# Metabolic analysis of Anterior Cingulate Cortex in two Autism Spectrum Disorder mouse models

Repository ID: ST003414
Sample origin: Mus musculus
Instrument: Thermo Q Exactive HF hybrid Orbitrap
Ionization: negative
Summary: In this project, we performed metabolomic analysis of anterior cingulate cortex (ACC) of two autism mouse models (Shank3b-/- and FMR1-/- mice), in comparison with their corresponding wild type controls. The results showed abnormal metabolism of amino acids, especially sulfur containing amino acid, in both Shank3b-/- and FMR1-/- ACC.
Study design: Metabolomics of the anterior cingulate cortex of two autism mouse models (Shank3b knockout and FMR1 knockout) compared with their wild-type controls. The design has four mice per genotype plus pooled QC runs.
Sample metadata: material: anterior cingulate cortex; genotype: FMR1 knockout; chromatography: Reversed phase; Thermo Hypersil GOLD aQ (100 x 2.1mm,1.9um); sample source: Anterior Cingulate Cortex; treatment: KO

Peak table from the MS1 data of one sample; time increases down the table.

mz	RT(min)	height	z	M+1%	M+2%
707.922	8.95	3.3e5	-	-	-
991.093	8.95	3.0e5	-	-	-
115.899	8.95	2.9e5	-	-	-
137.737	8.95	2.3e5	-	-	-
137.765	8.95	2.1e5	-	-	-
1241.373	8.95	1.9e5	-	-	-
235.909	8.95	1.7e5	-	-	-
137.709	8.95	1.6e5	-	-	-
826.579	8.95	1.6e5	-	-	-
707.636	8.95	1.4e5	-	-	-
991.493	8.95	8.1e5	-	-	-
1240.872	8.95	7.3e5	-	-	-
826.245	8.95	2.9e5	-	-	-
708.209	8.95	2.7e5	-	-	-
1245.366	8.95	1.8e5	-	-	-
825.743	8.95	1.6e5	3	213	-
1245.863	8.95	1.3e5	-	-	-
288.219	8.95	1.3e5	-	-	-
991.895	8.95	5.9e5	-	-	-
1253.349	8.95	3.1e5	2	185	-
1245.114	8.95	2.1e5	2	80	-
137.793	8.95	1.5e5	-	-	-
1253.599	8.96	4.9e5	2	105	-
708.066	8.96	3.7e5	-	-	-
707.779	8.96	2.6e5	-	-	-
708.495	8.96	1.2e5	-	-	-
825.910	8.97	2.2e5	2	111	-
325.024	8.98	2.8e5	-	-	-
236.039	8.98	1.7e5	-	-	-
708.352	8.98	1.5e5	-	-	-
1254.850	8.98	1.5e5	-	-	-
1255.105	8.98	1.3e5	-	-	-
115.900	8.98	1.3e5	-	-	-
326.021	8.98	3.8e5	-	-	-
115.943	8.98	2.7e5	-	-	-
185.119	8.98	2.4e5	-	-	-
116.951	8.98	2.1e5	-	-	-
1263.827	8.98	1.4e5	1	49	-
1244.188	8.98	1.3e5	3	128	-
551.219	8.98	1.2e5	-	-	-
